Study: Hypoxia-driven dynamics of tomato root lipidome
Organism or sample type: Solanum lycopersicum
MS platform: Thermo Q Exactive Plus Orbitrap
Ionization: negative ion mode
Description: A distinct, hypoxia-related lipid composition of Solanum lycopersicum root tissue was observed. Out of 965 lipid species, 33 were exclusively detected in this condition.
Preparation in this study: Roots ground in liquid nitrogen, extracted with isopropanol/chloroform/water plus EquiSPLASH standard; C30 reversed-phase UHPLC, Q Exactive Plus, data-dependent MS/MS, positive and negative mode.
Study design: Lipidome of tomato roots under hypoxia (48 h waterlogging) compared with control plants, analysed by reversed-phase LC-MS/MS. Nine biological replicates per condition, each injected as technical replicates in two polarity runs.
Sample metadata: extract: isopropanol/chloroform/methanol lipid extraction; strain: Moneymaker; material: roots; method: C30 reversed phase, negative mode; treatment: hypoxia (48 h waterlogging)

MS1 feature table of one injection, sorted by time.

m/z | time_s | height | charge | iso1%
205.8390 | 4 | 1.7e5 | - | -
176.9123 | 4 | 1.6e5 | - | -
150.8884 | 5 | 1.1e5 | - | -
325.8959 | 5 | 6.9e4 | - | -
117.0179 | 7 | 3.4e5 | - | -
293.1759 | 7 | 2.1e5 | - | -
191.9187 | 7 | 9.9e4 | - | -
201.1125 | 7 | 8.7e4 | - | -
247.8794 | 8 | 1.5e5 | - | -
117.9177 | 9 | 3.8e5 | - | -
197.8071 | 9 | 1.7e5 | - | -
191.9243 | 9 | 6.7e4 | - | -
304.8983 | 9 | 2.2e5 | - | -
100.9245 | 10 | 4.8e5 | - | -
371.8856 | 11 | 3.1e5 | - | -
244.8484 | 11 | 2.4e5 | - | -
289.8464 | 11 | 2.2e5 | - | -
113.0229 | 11 | 9.5e4 | - | -
380.9096 | 11 | 8.7e4 | - | -
131.9143 | 11 | 4.3e5 | - | -
195.8101 | 11 | 1.3e5 | - | -
295.8666 | 11 | 1.2e5 | - | -
234.8194 | 11 | 9.2e4 | - | -
112.9975 | 12 | 5.9e4 | - | -
146.9374 | 13 | 8.6e4 | - | -
144.8667 | 14 | 9.6e4 | - | -
305.8962 | 14 | 6.4e4 | - | -
113.9250 | 16 | 4.8e5 | - | -
100.9244 | 16 | 4.1e5 | - | -
259.9004 | 18 | 1.7e5 | - | -
363.9434 | 18 | 7.9e4 | - | -
113.0233 | 18 | 7.3e4 | - | -
131.9143 | 19 | 3.7e5 | - | -
115.9152 | 19 | 9.5e4 | - | -
100.9245 | 22 | 3.6e5 | - | -
131.9143 | 22 | 3.4e5 | - | -
113.9248 | 22 | 5.3e5 | - | -
188.1001 | 23 | 6.4e4 | - | -
221.0814 | 23 | 6.3e4 | - | -
201.1125 | 23 | 5.9e4 | - | -
144.9774 | 26 | 6.3e4 | - | -
116.9237 | 28 | 5.8e4 | - | -
144.8662 | 29 | 7.8e4 | - | -
144.9788 | 31 | 8.1e4 | - | -
115.9596 | 31 | 8.1e4 | - | -
113.0229 | 31 | 7.5e4 | - | -
115.9152 | 32 | 8.9e4 | - | -
115.8780 | 33 | 7.0e4 | - | -
144.8663 | 37 | 8.5e4 | - | -
148.9378 | 37 | 6.9e4 | - | -
131.9143 | 40 | 3.0e5 | - | -
115.9604 | 40 | 7.2e4 | - | -
160.9343 | 40 | 8.1e4 | - | -
117.9176 | 41 | 3.2e5 | - | -
117.9176 | 43 | 2.9e5 | - | -
115.9594 | 43 | 7.2e4 | - | -
113.9248 | 44 | 5.1e5 | - | -
193.9304 | 44 | 5.5e4 | - | -
131.9143 | 44 | 2.8e5 | - | -
131.9143 | 46 | 2.7e5 | - | -
163.8963 | 50 | 4.4e5 | - | -
132.8989 | 50 | 3.3e5 | - | -
181.8884 | 50 | 2.9e5 | - | -
130.9277 | 50 | 2.3e5 | - | -
137.8905 | 50 | 2.2e5 | - | -
165.8933 | 50 | 1.4e5 | - | -
180.8915 | 50 | 1.1e5 | - | -
144.9792 | 50 | 9.8e4 | - | -
115.9601 | 50 | 9.6e4 | - | -
115.9154 | 50 | 9.2e4 | - | -
159.0393 | 51 | 1.4e5 | - | -
183.8970 | 51 | 1.3e5 | - | -
261.9141 | 51 | 1.2e5 | - | -
251.8852 | 51 | 8.4e4 | - | -
182.8992 | 51 | 6.5e4 | - | -
393.0496 | 53 | 5.0e5 | - | -
332.9920 | 53 | 4.9e5 | - | -
254.9055 | 53 | 4.1e5 | - | -
282.1135 | 53 | 4.0e5 | - | -
110.8975 | 53 | 3.5e5 | - | -
623.2397 | 53 | 2.8e5 | - | -
481.1117 | 53 | 2.5e5 | - | -
364.0959 | 53 | 2.4e5 | - | -
659.2168 | 53 | 2.1e5 | 1 | 45
242.0246 | 53 | 1.9e5 | - | -
316.9479 | 53 | 1.9e5 | - | -
669.2454 | 53 | 1.9e5 | 1 | 41
322.8930 | 53 | 1.9e5 | - | -
150.8862 | 53 | 1.8e5 | - | -
374.1244 | 53 | 1.7e5 | - | -
157.0495 | 53 | 1.5e5 | - | -
248.0926 | 53 | 1.4e5 | - | -
152.8828 | 53 | 1.4e5 | - | -
319.0587 | 53 | 1.3e5 | - | -
472.1067 | 53 | 1.3e5 | - | -
555.1636 | 53 | 9.1e4 | - | -
471.1867 | 53 | 9.0e4 | - | -
201.0762 | 53 | 8.4e4 | - | -
200.0193 | 53 | 8.3e4 | - | -
296.0624 | 53 | 7.2e4 | - | -
265.0566 | 53 | 7.2e4 | - | -
189.0760 | 53 | 7.0e4 | - | -
132.8665 | 53 | 6.9e4 | - | -
639.2352 | 53 | 5.8e4 | - | -
358.0827 | 54 | 5.3e5 | - | -
240.0278 | 54 | 5.1e5 | - | -
358.1296 | 54 | 4.9e5 | 1 | 22
348.1008 | 54 | 4.6e5 | 1 | 25
142.9974 | 54 | 4.3e5 | - | -
226.9959 | 54 | 4.3e5 | - | -
131.0336 | 54 | 3.8e5 | - | -
491.1406 | 54 | 3.5e5 | - | -
325.0928 | 54 | 3.4e5 | - | -
348.0538 | 54 | 3.3e5 | - | -
120.9263 | 54 | 3.3e5 | - | -
261.1343 | 54 | 3.1e5 | - | -
111.0073 | 54 | 2.9e5 | - | -
186.1127 | 54 | 2.4e5 | - | -
332.9219 | 54 | 2.3e5 | - | -
441.1129 | 54 | 2.3e5 | 1 | 21
345.0745 | 54 | 2.3e5 | - | -
250.0567 | 54 | 2.1e5 | - | -
112.9804 | 54 | 2.1e5 | - | -
280.9083 | 54 | 2.1e5 | - | -
337.1506 | 54 | 2.1e5 | - | -
186.9173 | 54 | 1.9e5 | - | -
385.1140 | 54 | 1.8e5 | - | -
327.1215 | 54 | 1.6e5 | - | -
329.0871 | 54 | 1.5e5 | - | -
475.1716 | 54 | 1.3e5 | - | -
127.0363 | 54 | 1.3e5 | - | -
145.0130 | 54 | 1.3e5 | - | -
112.9875 | 54 | 1.2e5 | - | -
115.0022 | 54 | 1.1e5 | - | -
299.0901 | 54 | 1.1e5 | - | -
415.1975 | 54 | 1.1e5 | - | -
204.0507 | 54 | 1.1e5 | - | -
298.1084 | 54 | 1.0e5 | - | -
296.0823 | 54 | 1.0e5 | - | -
379.1251 | 54 | 9.7e4 | - | -
348.8958 | 54 | 9.2e4 | - | -
474.1765 | 54 | 9.0e4 | - | -
262.1083 | 54 | 8.4e4 | - | -
297.1108 | 54 | 8.2e4 | - | -
187.0604 | 54 | 8.0e4 | - | -
269.0627 | 54 | 7.7e4 | - | -
257.0883 | 54 | 7.6e4 | - | -
112.9894 | 54 | 7.4e4 | - | -
260.9162 | 54 | 7.3e4 | - | -
347.0712 | 54 | 7.0e4 | - | -
199.0603 | 54 | 6.4e4 | - | -
185.0447 | 54 | 6.3e4 | - | -
198.9443 | 54 | 5.5e4 | - | -
134.0459 | 56 | 4.5e5 | - | -
113.0229 | 56 | 2.3e5 | - | -
163.0238 | 56 | 1.9e5 | - | -
228.9934 | 56 | 1.7e5 | - | -
270.8796 | 56 | 1.7e5 | - | -
255.0907 | 56 | 1.6e5 | - | -
112.9444 | 56 | 1.6e5 | - | -
309.1192 | 56 | 1.3e5 | - | -
517.1330 | 56 | 1.3e5 | - | -
212.9203 | 56 | 1.1e5 | - | -
431.1922 | 56 | 9.8e4 | - | -
237.0249 | 56 | 9.7e4 | - | -
333.1932 | 56 | 9.1e4 | - | -
137.0343 | 56 | 8.1e4 | - | -
225.0611 | 56 | 7.2e4 | - | -
158.9078 | 56 | 6.7e4 | - | -
172.0241 | 58 | 3.8e5 | - | -
196.0244 | 58 | 2.6e5 | - | -
232.0823 | 58 | 2.0e5 | - | -
410.0752 | 58 | 1.7e5 | - | -
112.9805 | 58 | 1.6e5 | - | -
218.0301 | 58 | 1.6e5 | - | -
270.0562 | 58 | 1.5e5 | - | -
946.5012 | 58 | 9.8e4 | - | -
262.0929 | 58 | 7.7e4 | - | -
249.0614 | 59 | 5.0e5 | - | -
147.0651 | 59 | 3.8e5 | - | -
239.0922 | 59 | 2.9e5 | - | -
214.1443 | 59 | 2.8e5 | - | -
177.0184 | 59 | 2.4e5 | - | -
265.1194 | 59 | 2.3e5 | - | -
407.1561 | 59 | 2.2e5 | - | -
167.0340 | 59 | 2.0e5 | - | -
301.0714 | 59 | 2.0e5 | - | -
203.0555 | 59 | 2.0e5 | - | -
235.0608 | 59 | 1.8e5 | - | -
208.0067 | 59 | 1.6e5 | - | -
117.0179 | 59 | 1.4e5 | - | -
241.1077 | 59 | 1.3e5 | - | -
213.0762 | 59 | 1.1e5 | - | -
112.0026 | 59 | 1.1e5 | - | -
193.0497 | 59 | 1.1e5 | - | -
271.1185 | 59 | 1.0e5 | - | -
283.1178 | 59 | 9.8e4 | - | -
183.0654 | 59 | 8.8e4 | - | -
417.2131 | 59 | 8.6e4 | - | -
233.1025 | 59 | 8.5e4 | - | -
271.0607 | 59 | 8.0e4 | - | -
289.1294 | 59 | 7.9e4 | - | -
214.1079 | 59 | 7.5e4 | - | -
172.0605 | 59 | 7.4e4 | - | -
231.0870 | 59 | 7.1e4 | - | -
345.1555 | 59 | 7.1e4 | - | -
239.0324 | 59 | 6.7e4 | - | -
275.1500 | 59 | 6.3e4 | - | -
169.0860 | 61 | 5.0e5 | - | -
175.0966 | 61 | 4.6e5 | - | -
203.1282 | 61 | 4.6e5 | - | -
199.0969 | 61 | 4.1e5 | - | -
159.0652 | 61 | 4.0e5 | - | -
255.1238 | 61 | 3.9e5 | - | -
227.0921 | 61 | 3.7e5 | 1 | 15
269.1394 | 61 | 3.7e5 | - | -
171.0653 | 61 | 3.7e5 | - | -
189.1124 | 61 | 3.6e5 | - | -
255.0662 | 61 | 3.5e5 | - | -
267.0874 | 61 | 3.4e5 | - | -
287.1501 | 61 | 3.3e5 | - | -
289.1447 | 61 | 3.2e5 | - | -
213.1127 | 61 | 3.2e5 | - | -
117.0543 | 61 | 3.0e5 | - | -
217.1076 | 61 | 3.0e5 | - | -
317.1605 | 61 | 3.0e5 | 1 | 21
179.0341 | 61 | 2.9e5 | - | -
324.2181 | 61 | 2.8e5 | - | -
209.0814 | 61 | 2.8e5 | - | -
307.1551 | 61 | 2.8e5 | - | -
183.1018 | 61 | 2.6e5 | - | -
257.0818 | 61 | 2.5e5 | - | -
177.0548 | 61 | 2.4e5 | - | -
257.1030 | 61 | 2.4e5 | - | -
283.1551 | 61 | 2.4e5 | - | -
118.0285 | 61 | 2.4e5 | - | -
197.0812 | 61 | 2.3e5 | - | -
243.1235 | 61 | 2.2e5 | - | -
165.0546 | 61 | 2.1e5 | - | -
257.1394 | 61 | 2.1e5 | - | -
479.2134 | 61 | 2.1e5 | - | -
225.1128 | 61 | 2.0e5 | - | -
157.0859 | 61 | 2.0e5 | - | -
245.1393 | 61 | 1.9e5 | - | -
297.1706 | 61 | 1.9e5 | - | -
161.0808 | 61 | 1.9e5 | - | -
215.0920 | 61 | 1.8e5 | - | -
231.1597 | 61 | 1.7e5 | - | -
143.0701 | 61 | 1.7e5 | - | -
285.1343 | 61 | 1.7e5 | - | -
195.0655 | 61 | 1.7e5 | - | -
325.1658 | 61 | 1.6e5 | - | -
323.1864 | 61 | 1.6e5 | - | -
192.9957 | 61 | 1.6e5 | - | -
327.1814 | 61 | 1.6e5 | - | -
163.0390 | 61 | 1.5e5 | - | -
203.0918 | 61 | 1.5e5 | - | -
231.1234 | 61 | 1.5e5 | - | -
154.0135 | 61 | 1.5e5 | - | -
238.0718 | 61 | 1.5e5 | - | -
147.0440 | 61 | 1.5e5 | - | -
341.1969 | 61 | 1.4e5 | - | -
103.0386 | 61 | 1.4e5 | - | -
229.1077 | 61 | 1.4e5 | - | -
311.1865 | 61 | 1.4e5 | - | -
159.0287 | 61 | 1.4e5 | - | -
271.1552 | 61 | 1.4e5 | - | -
493.2290 | 61 | 1.4e5 | - | -
261.0979 | 61 | 1.3e5 | - | -
219.1233 | 61 | 1.3e5 | - | -
105.0179 | 61 | 1.3e5 | - | -
247.1185 | 61 | 1.2e5 | - | -
200.1285 | 61 | 1.2e5 | - | -
253.0717 | 61 | 1.2e5 | - | -
569.2444 | 61 | 1.1e5 | - | -
204.0658 | 61 | 1.1e5 | - | -
273.1344 | 61 | 1.1e5 | - | -
222.0767 | 61 | 1.1e5 | - | -
205.0863 | 61 | 1.1e5 | - | -
253.1080 | 61 | 1.1e5 | - | -
431.2285 | 61 | 1.1e5 | - | -
155.0702 | 61 | 1.1e5 | - | -
259.1187 | 61 | 1.1e5 | - | -
343.2125 | 61 | 1.0e5 | - | -
259.1551 | 61 | 1.0e5 | - | -
357.1922 | 61 | 1.0e5 | - | -
583.2614 | 61 | 9.8e4 | - | -
318.0619 | 61 | 9.8e4 | - | -
166.0500 | 61 | 9.6e4 | - | -
611.2551 | 61 | 9.5e4 | - | -
161.0444 | 61 | 9.5e4 | - | -
165.0675 | 61 | 9.4e4 | - | -
331.1221 | 61 | 9.3e4 | - | -
279.1348 | 61 | 9.2e4 | - | -
236.0924 | 61 | 9.1e4 | - | -
299.1864 | 61 | 8.9e4 | - | -
179.0704 | 61 | 8.7e4 | - | -
122.0233 | 61 | 8.2e4 | - | -
285.0767 | 61 | 7.8e4 | - | -
164.0343 | 61 | 7.6e4 | - | -
162.0186 | 61 | 7.6e4 | - | -
245.1028 | 61 | 7.5e4 | - | -
369.1919 | 61 | 7.3e4 | - | -
267.1240 | 61 | 6.2e4 | - | -
205.1075 | 61 | 5.8e4 | - | -
251.1288 | 61 | 5.7e4 | - | -
223.0971 | 61 | 5.6e4 | - | -
227.1285 | 62 | 4.0e5 | - | -
219.1749 | 62 | 3.7e5 | - | -
241.1443 | 62 | 3.6e5 | - | -
251.0172 | 62 | 3.6e5 | - | -
287.0020 | 62 | 3.1e5 | - | -
229.1441 | 62 | 3.1e5 | - | -
207.0656 | 62 | 2.9e5 | - | -
181.0861 | 62 | 2.6e5 | - | -
225.0553 | 62 | 1.9e5 | - | -
217.1440 | 62 | 1.8e5 | - | -
303.1450 | 62 | 1.8e5 | - | -
152.0341 | 62 | 1.8e5 | - | -
315.1814 | 62 | 1.6e5 | - | -
185.1174 | 62 | 1.4e5 | - | -
346.0755 | 62 | 1.3e5 | - | -
135.0439 | 62 | 1.3e5 | - | -
285.1708 | 62 | 1.2e5 | - | -
363.1664 | 62 | 1.2e5 | - | -
168.0292 | 62 | 1.1e5 | - | -
269.1759 | 62 | 1.1e5 | - | -
273.1708 | 62 | 9.8e4 | - | -
273.0440 | 62 | 9.8e4 | - | -
320.0316 | 62 | 9.8e4 | - | -
355.1763 | 62 | 9.2e4 | - | -
167.1067 | 62 | 9.0e4 | - | -
115.0387 | 62 | 8.1e4 | - | -
277.1443 | 62 | 8.0e4 | - | -
303.1813 | 62 | 7.4e4 | - | -
253.0508 | 62 | 7.3e4 | - | -
301.2020 | 62 | 6.6e4 | - | -
245.1755 | 62 | 6.2e4 | - | -
115.0750 | 64 | 3.2e5 | - | -
355.0800 | 64 | 1.6e5 | - | -
316.0256 | 64 | 1.4e5 | - | -
271.0283 | 64 | 1.2e5 | - | -
271.0976 | 66 | 1.2e5 | - | -
366.0984 | 66 | 1.1e5 | - | -
199.0758 | 66 | 1.1e5 | - | -
158.9898 | 66 | 6.2e4 | - | -
243.1600 | 67 | 2.2e5 | - | -
421.2081 | 67 | 2.0e5 | - | -
381.1531 | 67 | 1.2e5 | - | -
213.1490 | 67 | 1.1e5 | - | -
307.0798 | 67 | 9.5e4 | - | -
318.1921 | 67 | 9.2e4 | - | -
211.1334 | 67 | 8.6e4 | - | -
795.2744 | 67 | 8.3e4 | - | -
220.1461 | 69 | 5.0e5 | - | -
209.1177 | 69 | 4.8e5 | 1 | 13
392.0933 | 69 | 3.1e5 | - | -
313.1656 | 69 | 3.0e5 | 1 | 17
681.2974 | 69 | 2.9e5 | 1 | 39
387.2864 | 69 | 2.7e5 | - | -
295.1550 | 69 | 2.4e5 | - | -
435.2233 | 69 | 1.7e5 | - | -
207.1384 | 69 | 1.6e5 | - | -
423.1637 | 69 | 1.4e5 | - | -
257.1757 | 69 | 1.3e5 | - | -
285.2071 | 69 | 1.2e5 | - | -
281.1758 | 69 | 8.6e4 | - | -
287.2227 | 69 | 8.4e4 | - | -
283.1915 | 69 | 8.0e4 | - | -
361.1639 | 69 | 6.8e4 | - | -
251.1651 | 71 | 5.2e5 | - | -
329.1607 | 71 | 5.0e5 | 1 | 21
329.1523 | 71 | 3.1e5 | - | -
201.1489 | 71 | 2.5e5 | - | -
242.0820 | 71 | 1.9e5 | - | -
313.2383 | 71 | 1.4e5 | - | -
195.1383 | 71 | 1.4e5 | - | -
271.1914 | 71 | 1.4e5 | - | -
360.2758 | 71 | 1.2e5 | - | -
215.1647 | 71 | 1.1e5 | - | -
571.2550 | 71 | 1.1e5 | - | -
331.1491 | 71 | 1.1e5 | - | -
209.1540 | 71 | 1.0e5 | - | -
357.2284 | 71 | 9.1e4 | - | -
552.0759 | 71 | 8.0e4 | - | -
296.1503 | 71 | 7.4e4 | - | -
341.1604 | 71 | 7.1e4 | - | -
171.9459 | 71 | 7.0e4 | - | -
361.1329 | 71 | 6.3e4 | - | -
399.2022 | 71 | 5.7e4 | - | -
225.1128 | 72 | 5.2e5 | 1 | 13
163.8392 | 72 | 4.8e5 | - | -
122.8969 | 72 | 2.9e5 | - | -
194.0815 | 72 | 2.8e5 | - | -
428.0698 | 72 | 1.8e5 | - | -
215.0838 | 72 | 1.3e5 | - | -
167.8330 | 72 | 1.1e5 | - | -
249.1495 | 72 | 9.1e4 | - | -
397.1479 | 72 | 7.2e4 | - | -
199.8043 | 74 | 5.2e5 | - | -
